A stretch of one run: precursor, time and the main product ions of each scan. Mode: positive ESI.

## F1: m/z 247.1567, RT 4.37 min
BEGIN PEAKS
{103.0595, 166}
{105.0754, 94}
{105.0958, 85}
{106.0771, 111}
{113.0413, 243}
{117.0785, 106}
{118.0734, 100}
{119.0837, 74}
{120.0872, 999}
{121.0735, 106}
{121.0896, 154}
{121.1051, 109}
{128.0720, 121}
{135.1203, 107}
{144.0887, 107}
{147.1245, 149}
{148.0842, 112}
{149.1114, 100}
{155.0547, 153}
{156.0948, 131}
{158.0643, 76}
{158.1114, 72}
{159.1027, 78}
{174.1368, 984}
{175.1404, 171}
{175.1660, 77}
{177.0556, 72}
{180.0518, 137}
{187.0983, 84}
{189.0976, 119}
{201.0646, 70}
{202.1344, 80}
{210.1305, 74}
{217.0534, 72}
{239.0997, 72}
{240.1151, 89}
END PEAKS

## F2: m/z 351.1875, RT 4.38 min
BEGIN PEAKS
{105.0773, 102}
{120.0878, 136}
{126.0986, 195}
{130.0704, 82}
{133.1072, 92}
{136.0825, 278}
{137.0721, 102}
{138.0951, 111}
{144.0855, 143}
{146.0931, 90}
{159.0986, 82}
{159.1240, 85}
{162.1028, 86}
{164.0804, 154}
{166.0955, 106}
{168.1108, 91}
{180.1147, 295}
{190.0972, 102}
{191.0878, 168}
{196.1050, 999}
{197.1087, 283}
{197.1365, 83}
{210.1219, 79}
{222.1105, 89}
{242.1324, 104}
{245.1423, 87}
{258.1155, 91}
{263.0938, 108}
{271.1050, 102}
{283.1722, 80}
{289.1592, 95}
{295.1392, 80}
{304.1561, 81}
{313.1642, 81}
{336.1569, 83}
{349.2541, 102}
END PEAKS

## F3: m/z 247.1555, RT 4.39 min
BEGIN PEAKS
{89.9853, 101}
{103.0576, 201}
{105.0748, 275}
{107.0546, 98}
{113.0413, 310}
{120.0868, 999}
{121.0887, 107}
{123.0142, 88}
{127.0608, 124}
{129.0724, 127}
{130.0736, 105}
{132.0889, 103}
{139.0646, 113}
{147.1211, 141}
{148.0862, 127}
{148.1207, 104}
{155.0625, 94}
{156.0973, 177}
{157.1093, 100}
{158.1106, 123}
{159.1026, 135}
{163.0693, 160}
{164.0709, 145}
{171.0530, 128}
{174.1364, 714}
{175.0390, 91}
{175.1346, 97}
{176.1380, 101}
{180.0546, 137}
{184.1224, 101}
{187.0959, 139}
{197.0589, 110}
{199.0504, 115}
{204.9438, 98}
{209.0545, 107}
{231.0902, 122}
END PEAKS

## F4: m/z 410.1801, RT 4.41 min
BEGIN PEAKS
{120.0852, 37}
{133.0713, 18}
{136.0827, 15}
{150.0623, 16}
{166.0998, 14}
{180.1101, 26}
{188.0806, 16}
{200.0852, 13}
{229.1217, 12}
{241.0824, 13}
{242.0933, 29}
{243.0981, 14}
{244.1084, 12}
{251.1473, 12}
{254.0937, 75}
{255.0951, 16}
{256.1103, 13}
{259.0962, 50}
{260.1041, 19}
{265.1275, 12}
{267.1006, 32}
{268.1089, 25}
{272.1053, 175}
{273.1104, 84}
{284.1059, 20}
{285.1137, 253}
{286.1154, 37}
{302.1161, 17}
{374.1561, 130}
{375.1581, 49}
{376.1591, 13}
{392.1674, 375}
{393.1710, 94}
{394.1754, 19}
{408.2004, 13}
{410.1800, 999}
END PEAKS

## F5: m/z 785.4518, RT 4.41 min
BEGIN PEAKS
{109.0347, 17}
{133.0961, 16}
{155.0754, 15}
{155.0945, 17}
{168.1075, 15}
{171.1244, 17}
{180.1110, 32}
{183.1585, 17}
{189.0960, 20}
{212.1166, 16}
{214.1301, 15}
{219.1452, 16}
{221.1389, 18}
{227.1853, 17}
{229.1283, 17}
{229.1675, 18}
{243.1409, 15}
{263.1441, 19}
{265.1377, 16}
{272.1014, 15}
{279.1461, 16}
{293.2134, 15}
{303.1325, 16}
{328.1708, 15}
{328.2482, 18}
{363.1384, 15}
{379.1725, 16}
{390.1464, 15}
{397.1873, 44}
{398.1901, 35}
{439.2568, 15}
{483.2000, 20}
{523.2839, 15}
{783.2969, 21}
{783.3828, 23}
{785.4517, 999}
END PEAKS

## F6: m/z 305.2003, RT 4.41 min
BEGIN PEAKS
{110.0998, 28}
{120.0866, 92}
{121.0937, 134}
{126.0969, 29}
{134.1015, 32}
{136.0822, 22}
{136.1186, 36}
{137.0621, 29}
{138.0975, 140}
{147.0525, 22}
{162.0969, 42}
{169.0759, 21}
{180.1098, 999}
{181.1137, 132}
{190.0930, 28}
{239.0792, 24}
{243.1215, 35}
{244.1315, 28}
{259.1585, 20}
END PEAKS

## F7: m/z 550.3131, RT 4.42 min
BEGIN PEAKS
{120.0860, 166}
{121.0708, 118}
{128.0776, 134}
{132.0839, 165}
{152.0852, 107}
{156.0836, 153}
{166.1012, 120}
{168.0843, 264}
{168.1073, 290}
{169.1084, 106}
{180.1098, 638}
{182.0963, 175}
{194.0999, 147}
{198.0954, 199}
{201.1094, 123}
{208.1059, 137}
{220.1072, 148}
{228.1074, 120}
{229.1605, 107}
{240.1090, 530}
{241.1140, 172}
{246.1196, 436}
{247.1333, 128}
{258.1199, 999}
{259.1238, 157}
{294.1428, 276}
{335.2011, 139}
{335.2131, 174}
{345.1648, 149}
{347.1819, 134}
{389.1925, 134}
{460.2776, 361}
{547.2685, 111}
{548.2996, 249}
{548.3329, 104}
{550.3127, 623}
END PEAKS

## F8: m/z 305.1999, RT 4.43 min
BEGIN PEAKS
{106.0718, 44}
{107.0896, 30}
{108.0840, 41}
{110.0784, 28}
{110.1013, 51}
{120.0850, 113}
{121.0927, 97}
{124.0817, 52}
{126.0968, 27}
{134.1030, 46}
{136.1182, 27}
{138.0962, 183}
{144.0919, 29}
{146.0340, 37}
{148.0789, 37}
{158.0338, 43}
{162.0980, 74}
{164.0755, 40}
{166.0915, 50}
{180.1097, 999}
{181.1122, 77}
{182.1195, 43}
{200.1156, 28}
{206.1629, 32}
{226.0910, 28}
{227.1203, 38}
{228.1139, 55}
{232.1161, 27}
{239.0821, 28}
{243.1217, 63}
{244.1326, 34}
{260.1552, 29}
{261.0893, 28}
{262.1269, 27}
{303.1491, 37}
{305.1985, 30}
END PEAKS

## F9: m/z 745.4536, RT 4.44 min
BEGIN PEAKS
{111.0473, 15}
{120.0876, 16}
{136.0822, 19}
{149.0644, 16}
{155.0760, 37}
{173.1354, 36}
{177.1203, 15}
{180.1090, 41}
{181.0568, 40}
{185.1370, 33}
{214.1636, 22}
{217.1114, 19}
{227.1130, 16}
{229.1597, 22}
{245.1215, 42}
{246.0965, 16}
{246.1559, 17}
{261.1697, 17}
{266.1310, 16}
{270.1364, 16}
{272.1349, 17}
{277.1696, 16}
{296.2173, 15}
{317.1700, 18}
{326.1860, 16}
{354.2022, 17}
{361.1578, 16}
{363.1465, 17}
{382.1170, 17}
{392.2029, 17}
{404.2529, 17}
{441.2330, 16}
{447.2550, 20}
{742.4147, 41}
{743.3587, 19}
{745.4556, 999}
END PEAKS

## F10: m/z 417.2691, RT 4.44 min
BEGIN PEAKS
{120.0870, 203}
{126.0926, 138}
{127.0924, 348}
{130.0700, 197}
{132.0867, 285}
{133.0687, 112}
{136.0821, 229}
{140.0720, 114}
{141.1078, 120}
{143.1225, 136}
{144.0848, 160}
{145.0883, 116}
{155.0834, 165}
{158.0901, 117}
{159.0983, 999}
{160.1031, 231}
{170.0684, 178}
{180.1099, 324}
{187.0934, 228}
{188.0793, 215}
{188.0987, 127}
{205.1033, 197}
{206.1287, 141}
{213.1493, 188}
{226.1478, 124}
{229.1664, 147}
{243.1480, 114}
{258.1127, 144}
{258.1721, 194}
{259.1713, 150}
{260.1420, 126}
{261.1266, 110}
{286.1685, 187}
{295.1807, 131}
{301.1695, 458}
{318.1947, 165}
END PEAKS

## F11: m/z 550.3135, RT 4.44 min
BEGIN PEAKS
{110.0735, 178}
{120.0864, 338}
{129.1089, 166}
{132.0833, 367}
{136.0830, 175}
{143.1224, 148}
{159.0963, 206}
{162.0994, 162}
{166.0965, 172}
{168.0833, 187}
{180.1102, 394}
{196.1174, 616}
{198.0980, 480}
{215.1440, 157}
{220.1053, 217}
{221.1074, 152}
{222.0972, 153}
{223.1179, 249}
{234.1277, 146}
{240.1094, 582}
{244.1058, 151}
{246.1227, 315}
{256.1402, 999}
{257.1411, 200}
{258.1203, 952}
{259.1254, 230}
{293.1992, 147}
{294.1461, 466}
{295.1489, 150}
{345.1866, 216}
{405.2418, 170}
{460.2774, 283}
{532.3010, 164}
{548.2382, 150}
{548.3308, 280}
{550.3160, 773}
END PEAKS

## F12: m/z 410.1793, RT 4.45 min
BEGIN PEAKS
{103.0605, 95}
{120.0860, 519}
{130.0733, 85}
{136.0799, 116}
{139.0469, 74}
{164.0788, 92}
{166.0952, 99}
{168.0882, 74}
{180.1103, 244}
{183.1194, 93}
{188.0833, 91}
{193.1385, 76}
{194.1227, 85}
{195.1174, 85}
{206.1296, 112}
{219.1577, 171}
{222.1246, 82}
{224.1553, 93}
{226.1028, 88}
{246.1156, 81}
{247.1585, 77}
{259.0917, 80}
{265.1656, 81}
{268.1099, 95}
{273.1097, 110}
{284.1047, 74}
{285.1120, 122}
{286.1213, 73}
{288.1363, 74}
{293.1703, 86}
{366.1608, 85}
{392.1666, 371}
{393.1675, 90}
{394.1709, 92}
{408.2541, 94}
{410.1802, 999}
END PEAKS

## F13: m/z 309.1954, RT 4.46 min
BEGIN PEAKS
{108.0448, 103}
{108.0860, 100}
{121.1473, 95}
{122.1016, 134}
{123.0737, 109}
{124.0808, 170}
{125.0086, 93}
{126.0974, 590}
{127.1019, 97}
{129.1088, 123}
{136.0593, 96}
{137.0717, 105}
{138.0972, 464}
{146.0673, 104}
{147.0859, 96}
{150.0988, 165}
{157.0887, 133}
{159.1243, 97}
{162.0986, 95}
{164.0834, 123}
{166.0935, 999}
{167.0983, 153}
{180.1086, 200}
{189.1074, 114}
{194.0838, 107}
{218.1266, 150}
{219.0902, 144}
{227.0815, 101}
{229.0938, 113}
{236.0847, 105}
{237.1006, 158}
{245.1794, 146}
{247.0884, 405}
{248.0889, 99}
{291.1853, 266}
{293.2009, 108}
END PEAKS

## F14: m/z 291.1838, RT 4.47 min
BEGIN PEAKS
{91.0632, 135}
{103.0577, 156}
{105.0472, 130}
{115.0582, 141}
{119.0943, 169}
{120.0868, 999}
{121.0898, 203}
{134.1046, 143}
{135.0506, 178}
{135.0884, 136}
{138.0954, 186}
{142.0782, 128}
{146.0703, 289}
{146.1448, 151}
{147.0889, 130}
{157.1079, 178}
{160.0348, 128}
{162.1002, 165}
{173.0322, 177}
{177.0654, 130}
{180.1023, 164}
{191.0858, 164}
{192.1129, 245}
{196.1167, 130}
{197.0922, 146}
{201.1052, 177}
{202.1029, 140}
{217.1137, 151}
{222.1511, 130}
{232.1197, 211}
{245.1421, 174}
{263.1530, 159}
{273.1434, 141}
{274.1450, 164}
{276.0989, 148}
{289.2123, 178}
END PEAKS

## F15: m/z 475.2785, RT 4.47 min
BEGIN PEAKS
{110.0761, 65}
{116.0754, 61}
{120.0868, 355}
{121.0928, 85}
{124.0797, 66}
{125.0763, 109}
{126.0969, 94}
{137.0747, 56}
{156.0828, 78}
{169.1415, 58}
{171.0858, 207}
{172.0859, 73}
{180.1100, 919}
{181.1135, 104}
{183.0856, 107}
{185.1722, 114}
{206.0914, 54}
{213.1701, 114}
{229.1655, 175}
{233.1738, 163}
{260.1522, 83}
{261.1683, 58}
{263.1519, 83}
{265.1641, 58}
{290.1663, 138}
{311.0985, 56}
{311.1385, 56}
{331.1546, 100}
{348.1767, 56}
{349.1668, 271}
{350.1876, 170}
{351.1847, 83}
{385.2361, 58}
{415.2542, 137}
{473.2600, 93}
{475.2773, 999}
END PEAKS

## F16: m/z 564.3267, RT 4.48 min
BEGIN PEAKS
{120.0861, 534}
{146.0990, 428}
{163.0482, 172}
{168.1078, 201}
{177.1089, 328}
{180.1095, 551}
{182.0998, 421}
{201.1323, 195}
{205.1039, 139}
{212.1132, 377}
{215.1463, 175}
{217.1420, 183}
{223.1214, 299}
{225.1121, 147}
{233.1738, 270}
{236.1097, 233}
{242.1266, 190}
{245.1359, 173}
{254.1241, 605}
{255.1270, 151}
{259.1443, 140}
{260.1517, 157}
{263.1502, 163}
{266.1528, 138}
{272.1368, 779}
{273.1369, 144}
{279.1827, 205}
{294.1469, 170}
{296.1902, 142}
{302.1620, 261}
{303.1717, 138}
{334.1522, 256}
{376.2474, 216}
{474.2912, 334}
{562.3194, 152}
{564.3297, 999}
END PEAKS

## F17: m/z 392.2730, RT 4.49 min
BEGIN PEAKS
{103.0604, 45}
{120.0867, 999}
{121.0906, 97}
{124.0799, 32}
{130.0706, 47}
{132.1084, 31}
{138.0955, 37}
{158.1026, 32}
{159.0985, 29}
{162.0974, 34}
{166.0943, 125}
{167.0907, 24}
{168.1095, 30}
{170.0686, 44}
{180.1108, 90}
{183.1598, 27}
{190.0964, 39}
{194.1276, 34}
{199.1891, 285}
{200.1916, 44}
{201.1301, 24}
{208.1105, 31}
{211.1575, 31}
{222.1421, 25}
{227.1831, 70}
{233.1759, 181}
{244.1355, 26}
{246.1149, 28}
{261.1739, 64}
{279.1387, 26}
{279.1829, 205}
{280.1859, 50}
{293.1460, 25}
{351.1867, 55}
{390.1975, 27}
{390.2360, 31}
END PEAKS

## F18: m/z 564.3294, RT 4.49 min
BEGIN PEAKS
{120.0862, 84}
{136.0818, 95}
{146.0961, 60}
{164.0864, 142}
{166.1002, 75}
{168.1079, 131}
{170.0990, 100}
{177.1120, 68}
{178.1055, 67}
{180.1094, 168}
{182.1007, 428}
{194.0983, 92}
{205.1047, 58}
{206.0951, 72}
{208.1221, 97}
{210.1203, 59}
{212.1118, 420}
{224.1111, 120}
{234.1247, 58}
{236.1138, 234}
{237.1155, 64}
{242.1247, 95}
{254.1248, 453}
{255.1281, 79}
{263.1513, 104}
{272.1360, 999}
{272.1845, 76}
{273.1405, 153}
{293.1998, 80}
{302.1653, 110}
{347.1846, 60}
{349.2003, 114}
{474.2924, 410}
{475.2928, 176}
{486.2911, 101}
{564.3294, 735}
END PEAKS

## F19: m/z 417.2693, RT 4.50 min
BEGIN PEAKS
{110.0756, 161}
{120.0871, 115}
{127.0935, 267}
{130.0715, 195}
{132.0873, 273}
{133.0709, 142}
{143.1226, 133}
{144.0868, 212}
{152.0796, 115}
{159.0985, 965}
{160.1025, 135}
{166.0929, 236}
{169.0844, 127}
{170.0690, 211}
{174.1333, 168}
{180.1097, 999}
{181.1132, 155}
{187.0970, 142}
{191.0869, 113}
{198.1349, 120}
{200.1542, 171}
{202.1430, 108}
{207.1237, 105}
{220.1429, 114}
{226.1314, 200}
{227.1611, 136}
{234.1611, 179}
{239.0785, 119}
{246.1337, 150}
{255.1630, 142}
{258.1702, 228}
{272.1890, 186}
{293.1669, 128}
{301.1669, 106}
{302.1739, 114}
{402.2076, 97}
END PEAKS

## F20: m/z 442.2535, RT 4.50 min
BEGIN PEAKS
{120.0862, 525}
{126.0954, 68}
{130.0924, 60}
{136.0823, 999}
{141.0694, 74}
{144.0871, 72}
{150.0608, 73}
{152.0788, 82}
{166.0938, 88}
{173.1412, 58}
{178.0530, 66}
{180.1116, 206}
{189.0583, 57}
{216.0726, 57}
{220.1416, 66}
{223.1001, 70}
{227.1201, 88}
{230.1400, 59}
{239.1328, 64}
{240.1325, 74}
{243.1140, 63}
{273.1731, 121}
{283.1566, 127}
{287.1552, 77}
{299.1532, 279}
{300.1558, 64}
{301.1679, 67}
{308.1415, 57}
{315.1465, 74}
{316.1540, 102}
{317.1642, 365}
{318.1698, 98}
{319.1663, 62}
{401.3026, 58}
{440.2315, 60}
{442.2472, 92}
END PEAKS

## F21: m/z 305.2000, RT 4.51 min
BEGIN PEAKS
{91.0593, 24}
{95.0913, 51}
{96.0871, 33}
{108.0856, 159}
{109.0903, 31}
{110.1006, 45}
{120.0853, 133}
{121.0947, 116}
{122.1016, 33}
{124.0821, 131}
{134.1022, 24}
{136.0818, 25}
{136.1178, 25}
{138.0977, 221}
{139.1002, 27}
{146.0374, 31}
{148.0828, 41}
{150.0972, 26}
{159.1256, 30}
{162.0987, 82}
{163.0972, 29}
{166.0933, 181}
{167.1000, 54}
{168.1065, 27}
{180.1101, 999}
{181.1122, 152}
{203.1232, 29}
{204.1490, 35}
{217.1762, 42}
{228.1487, 39}
{231.1412, 29}
{243.1642, 29}
{245.1753, 196}
{246.1757, 52}
{289.1757, 27}
{305.1975, 31}
END PEAKS

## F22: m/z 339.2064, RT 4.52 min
BEGIN PEAKS
{126.0970, 38}
{136.0820, 443}
{137.0852, 33}
{164.0782, 999}
{165.0812, 94}
{182.0892, 172}
END PEAKS

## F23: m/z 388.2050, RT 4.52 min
BEGIN PEAKS
{110.0746, 123}
{112.0913, 188}
{121.0732, 218}
{133.0710, 431}
{137.0770, 211}
{146.1240, 133}
{166.0950, 144}
{173.0697, 140}
{175.1297, 425}
{177.0637, 124}
{179.0742, 139}
{180.1102, 712}
{188.0781, 126}
{190.0933, 144}
{191.0784, 743}
{192.0858, 268}
{193.1418, 149}
{205.0537, 136}
{221.1412, 247}
{223.1151, 131}
{230.0872, 128}
{230.1482, 206}
{233.0990, 126}
{242.0847, 123}
{248.1607, 124}
{259.1307, 166}
{278.1047, 154}
{328.2240, 128}
{353.1678, 185}
{355.1645, 158}
{368.2157, 365}
{370.1985, 160}
{371.1764, 195}
{386.2196, 201}
{386.2609, 127}
{388.2046, 999}
END PEAKS

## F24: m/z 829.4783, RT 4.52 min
BEGIN PEAKS
{136.0810, 116}
{155.0788, 85}
{156.0851, 63}
{159.0668, 69}
{165.0761, 89}
{180.1085, 203}
{182.0898, 115}
{189.0953, 96}
{198.0917, 83}
{229.1638, 88}
{230.1681, 64}
{245.1311, 63}
{245.1945, 64}
{263.0996, 64}
{263.1473, 80}
{279.2154, 63}
{282.1473, 63}
{305.1996, 63}
{343.1690, 63}
{373.1496, 67}
{373.1788, 66}
{434.2038, 71}
{446.2343, 73}
{458.2125, 96}
{458.2805, 66}
{476.1768, 75}
{485.2668, 72}
{486.2071, 64}
{490.2878, 141}
{491.2951, 63}
{518.2280, 81}
{527.2388, 61}
{652.3050, 63}
{827.4364, 77}
{827.4789, 72}
{829.4789, 999}
END PEAKS

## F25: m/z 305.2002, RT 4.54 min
BEGIN PEAKS
{95.0914, 50}
{106.0692, 21}
{107.0766, 21}
{108.0858, 199}
{109.0903, 24}
{110.1007, 24}
{120.0868, 117}
{121.0940, 86}
{122.1001, 31}
{124.0811, 147}
{134.1012, 29}
{136.0798, 20}
{138.0980, 169}
{139.0983, 27}
{162.0978, 102}
{166.0930, 110}
{167.1008, 42}
{168.1063, 25}
{172.1177, 25}
{180.1101, 999}
{181.1144, 107}
{231.1415, 21}
{232.1430, 20}
{245.1754, 159}
{246.1793, 30}
END PEAKS

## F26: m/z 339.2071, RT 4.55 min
BEGIN PEAKS
{126.0979, 38}
{136.0822, 458}
{137.0854, 52}
{164.0783, 999}
{165.0820, 119}
{180.1087, 23}
{181.1072, 23}
{182.0892, 223}
{183.0949, 26}
END PEAKS

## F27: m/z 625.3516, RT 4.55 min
BEGIN PEAKS
{116.0757, 163}
{136.0829, 237}
{138.0986, 133}
{166.0938, 155}
{180.1087, 687}
{201.1303, 169}
{211.1518, 179}
{215.1460, 369}
{216.1499, 176}
{217.1435, 195}
{229.1656, 158}
{245.1414, 205}
{283.1574, 152}
{301.1661, 177}
{302.1653, 197}
{305.2021, 561}
{343.1806, 999}
{344.1884, 887}
{345.1922, 514}
{361.1963, 131}
{362.1873, 137}
{379.2191, 136}
{440.2358, 255}
{464.2353, 198}
{468.2723, 599}
{469.2751, 199}
{470.2892, 198}
{484.2729, 133}
{500.2684, 155}
{609.3530, 259}
{610.3641, 135}
{622.0594, 598}
{623.0577, 206}
{623.3244, 143}
{623.3757, 132}
{625.3510, 596}
END PEAKS

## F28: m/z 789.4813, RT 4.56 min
BEGIN PEAKS
{110.0799, 103}
{126.0984, 95}
{129.1062, 75}
{136.0801, 127}
{155.0775, 304}
{156.0820, 140}
{168.1081, 205}
{180.1074, 282}
{182.0872, 103}
{189.1315, 91}
{196.1064, 73}
{211.1596, 79}
{215.1447, 108}
{229.1292, 141}
{229.1656, 183}
{233.0692, 85}
{237.1373, 76}
{277.1279, 74}
{298.1561, 75}
{305.2003, 232}
{320.0661, 85}
{397.1858, 95}
{439.2604, 88}
{442.2727, 79}
{448.2829, 142}
{460.2398, 75}
{492.2253, 74}
{495.2413, 81}
{510.2750, 84}
{530.2629, 93}
{655.3871, 79}
{673.2329, 77}
{786.4448, 164}
{786.5060, 74}
{787.3356, 87}
{789.4823, 999}
END PEAKS

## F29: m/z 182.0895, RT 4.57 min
BEGIN PEAKS
{78.9530, 103}
{97.9746, 173}
{98.9746, 111}
{104.0066, 106}
{106.0682, 81}
{107.1087, 108}
{108.0840, 173}
{115.9896, 84}
{116.9743, 96}
{119.0581, 120}
{120.0881, 250}
{121.0947, 96}
{122.0722, 96}
{123.0405, 77}
{123.0669, 84}
{128.9867, 79}
{132.0478, 75}
{135.0502, 94}
{136.0815, 999}
{136.1079, 86}
{137.0837, 195}
{138.0909, 115}
{140.0741, 82}
{147.0737, 87}
{150.0270, 77}
{152.1037, 82}
{153.0293, 94}
{153.0662, 101}
{153.1104, 81}
{156.0117, 77}
{156.0713, 113}
{161.1026, 89}
{164.0761, 204}
{166.0344, 103}
{177.9991, 77}
{180.1096, 87}
END PEAKS

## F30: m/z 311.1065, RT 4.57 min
BEGIN PEAKS
{119.0540, 32}
{121.0368, 29}
{131.0544, 54}
{138.0966, 35}
{144.0623, 40}
{147.0502, 92}
{148.0519, 30}
{165.0757, 45}
{166.0908, 74}
{167.0929, 53}
{175.0933, 58}
{177.0771, 54}
{191.0950, 77}
{194.0823, 33}
{195.0889, 85}
{196.0908, 28}
{205.0753, 62}
{209.1046, 59}
{218.0846, 34}
{219.0893, 112}
{220.0927, 46}
{223.0849, 999}
{224.0882, 136}
{225.1012, 40}
{229.0886, 27}
{231.0911, 46}
{233.0709, 149}
{234.0727, 45}
{237.1020, 165}
{238.1055, 29}
{247.0878, 77}
{247.1516, 30}
{249.1008, 93}
{251.0810, 658}
{252.0851, 100}
{265.0969, 40}
END PEAKS

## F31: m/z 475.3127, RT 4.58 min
BEGIN PEAKS
{110.0784, 41}
{120.0867, 271}
{121.0909, 51}
{126.0980, 42}
{133.0718, 37}
{136.0822, 36}
{150.0663, 32}
{166.0931, 34}
{168.1106, 28}
{171.0844, 47}
{180.1099, 109}
{183.1576, 59}
{184.1167, 37}
{185.1718, 44}
{196.1160, 57}
{204.1106, 34}
{205.1074, 29}
{211.1533, 35}
{213.1707, 38}
{217.1398, 32}
{219.1584, 193}
{229.1646, 999}
{230.1682, 111}
{232.1031, 31}
{244.1092, 31}
{245.1383, 46}
{246.1337, 39}
{247.1544, 74}
{250.1290, 33}
{263.1506, 50}
{279.1790, 37}
{290.1122, 27}
{290.1375, 28}
{307.1463, 29}
{334.1086, 27}
{376.2355, 45}
END PEAKS

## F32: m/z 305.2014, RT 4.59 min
BEGIN PEAKS
{95.0907, 35}
{108.0860, 146}
{110.1021, 39}
{120.0865, 93}
{121.0944, 85}
{122.1001, 28}
{124.0821, 149}
{125.0855, 22}
{138.0979, 163}
{148.0821, 27}
{162.0991, 95}
{166.0939, 149}
{167.1001, 32}
{168.1087, 32}
{180.1108, 999}
{181.1138, 107}
{217.1824, 31}
{231.1382, 20}
{232.1445, 20}
{245.1758, 161}
{246.1783, 29}
END PEAKS

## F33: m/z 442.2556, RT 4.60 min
BEGIN PEAKS
{108.0856, 54}
{122.0657, 41}
{122.1024, 50}
{126.0979, 51}
{134.0667, 57}
{150.0619, 511}
{150.0971, 49}
{151.0658, 64}
{152.0773, 215}
{154.0933, 134}
{164.0774, 39}
{166.0948, 102}
{168.1104, 189}
{180.1104, 58}
{227.1276, 98}
{228.1359, 62}
{229.1447, 123}
{239.1282, 36}
{240.1371, 38}
{241.1455, 101}
{259.1569, 71}
{273.1730, 82}
{281.1408, 46}
{283.1571, 144}
{284.1439, 45}
{286.1424, 35}
{293.2001, 86}
{299.1532, 275}
{300.1556, 75}
{301.1693, 999}
{302.1721, 127}
{317.1641, 664}
{318.1687, 142}
{319.1775, 71}
{366.2337, 35}
{426.2601, 72}
END PEAKS

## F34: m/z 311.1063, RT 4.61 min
BEGIN PEAKS
{119.0544, 97}
{120.0849, 143}
{131.0555, 138}
{138.1038, 120}
{165.0741, 103}
{166.0947, 161}
{191.0960, 95}
{195.0880, 166}
{196.0932, 146}
{202.0819, 111}
{205.0749, 108}
{209.1053, 97}
{210.0993, 112}
{219.0930, 125}
{221.1049, 91}
{223.0841, 999}
{224.0929, 259}
{229.0841, 91}
{229.1496, 90}
{229.1543, 106}
{231.0920, 190}
{232.1377, 98}
{233.0710, 224}
{237.1020, 334}
{247.0879, 126}
{247.1542, 122}
{248.1173, 103}
{248.1593, 106}
{249.0969, 193}
{250.0996, 92}
{251.0832, 670}
{252.0846, 108}
{252.1729, 99}
{253.0946, 95}
{265.0986, 155}
{277.1095, 124}
END PEAKS

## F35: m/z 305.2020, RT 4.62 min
BEGIN PEAKS
{95.0904, 35}
{108.0869, 175}
{110.1026, 26}
{120.0868, 139}
{121.0946, 106}
{122.1014, 33}
{124.0823, 189}
{134.1024, 21}
{138.0986, 257}
{162.0991, 114}
{166.0942, 146}
{167.1012, 45}
{168.1089, 32}
{180.1110, 999}
{181.1138, 98}
{200.1520, 22}
{217.1806, 33}
{232.1447, 25}
{245.1772, 185}
{246.1800, 27}
END PEAKS

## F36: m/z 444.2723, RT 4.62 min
BEGIN PEAKS
{122.1026, 27}
{126.0985, 29}
{134.0669, 56}
{136.0817, 24}
{150.0618, 104}
{150.0985, 20}
{152.0778, 204}
{154.0938, 92}
{166.0936, 62}
{168.1096, 91}
{180.1120, 25}
{227.1285, 77}
{228.1364, 53}
{229.1443, 106}
{230.1485, 24}
{238.1332, 24}
{241.1453, 80}
{259.1560, 36}
{283.1580, 111}
{284.1465, 25}
{286.1463, 28}
{293.2003, 30}
{299.1537, 55}
{301.1702, 999}
{302.1727, 200}
{317.1651, 128}
{318.1669, 26}
{319.1797, 47}
{353.2287, 21}
{366.2363, 26}
{426.2597, 71}
{444.2708, 197}
END PEAKS

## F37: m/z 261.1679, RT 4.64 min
BEGIN PEAKS
{70.0593, 66}
{92.0563, 53}
{95.0904, 59}
{103.0604, 104}
{105.0757, 368}
{107.0539, 158}
{113.0396, 54}
{117.0689, 53}
{121.0897, 66}
{131.0917, 70}
{132.0598, 85}
{133.0700, 999}
{134.0739, 186}
{135.0645, 55}
{135.0945, 59}
{141.0788, 88}
{144.0954, 61}
{145.0705, 73}
{145.1000, 99}
{146.0768, 79}
{147.0870, 427}
{147.1248, 52}
{148.0891, 109}
{155.0908, 53}
{156.0122, 58}
{157.0737, 62}
{158.0756, 66}
{159.0878, 165}
{160.0892, 72}
{161.0670, 71}
{161.1062, 130}
{167.0894, 96}
{170.1118, 100}
{197.1050, 92}
{215.1037, 69}
{247.0979, 52}
END PEAKS

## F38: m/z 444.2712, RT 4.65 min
BEGIN PEAKS
{108.0861, 32}
{122.1013, 33}
{126.0979, 46}
{134.0656, 78}
{136.0820, 56}
{150.0614, 139}
{150.0970, 29}
{152.0774, 239}
{154.0931, 96}
{166.0942, 103}
{168.1096, 146}
{180.1100, 50}
{227.1273, 110}
{228.1348, 78}
{229.1438, 157}
{230.1466, 26}
{239.1314, 27}
{240.1387, 36}
{241.1441, 94}
{255.1597, 39}
{259.1565, 41}
{283.1579, 129}
{284.1440, 56}
{286.1447, 31}
{293.1998, 27}
{299.1548, 125}
{300.1598, 59}
{301.1689, 999}
{302.1719, 208}
{303.1701, 31}
{317.1644, 256}
{318.1677, 66}
{319.1805, 47}
{366.2368, 26}
{426.2605, 67}
{444.2715, 221}
END PEAKS

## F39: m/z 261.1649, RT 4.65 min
BEGIN PEAKS
{57.0236, 133}
{102.0557, 131}
{103.0582, 226}
{105.0755, 362}
{107.0534, 177}
{108.0842, 228}
{110.9569, 114}
{119.0903, 254}
{121.0720, 174}
{133.0717, 999}
{134.0740, 162}
{138.0971, 146}
{143.0938, 111}
{145.0766, 126}
{147.0915, 378}
{148.1196, 117}
{149.1084, 106}
{158.0870, 128}
{159.1259, 112}
{170.0919, 117}
{171.1007, 116}
{172.0250, 126}
{172.0947, 112}
{174.1905, 136}
{175.0950, 196}
{183.0799, 131}
{187.1216, 124}
{191.0914, 116}
{198.1151, 143}
{200.1178, 131}
{201.1177, 121}
{204.0790, 116}
{219.0454, 111}
{221.1244, 117}
{225.1402, 226}
{233.1394, 121}
END PEAKS

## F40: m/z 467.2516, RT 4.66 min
BEGIN PEAKS
{122.0674, 30}
{130.0706, 203}
{131.0739, 41}
{132.0858, 67}
{134.0643, 36}
{144.0873, 89}
{150.0619, 999}
{151.0654, 108}
{152.0774, 239}
{157.0831, 74}
{159.0984, 239}
{169.0838, 34}
{170.0674, 48}
{180.1110, 41}
{185.0804, 49}
{249.1125, 98}
{263.1309, 151}
{264.1328, 45}
{273.1187, 48}
{273.1680, 52}
{275.1309, 60}
{281.1410, 525}
{282.1451, 88}
{290.1408, 44}
{291.1246, 34}
{301.1105, 68}
{301.1687, 246}
{302.1730, 69}
{303.1735, 35}
{308.1538, 37}
{316.1754, 37}
{318.1385, 78}
{318.1948, 124}
{319.1215, 78}
{336.1486, 53}
{467.2546, 32}
END PEAKS

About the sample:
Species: Homo sapiens
MS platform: maXis
Study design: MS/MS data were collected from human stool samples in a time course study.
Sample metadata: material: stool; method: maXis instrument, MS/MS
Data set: Human Stool Study from Human Stool
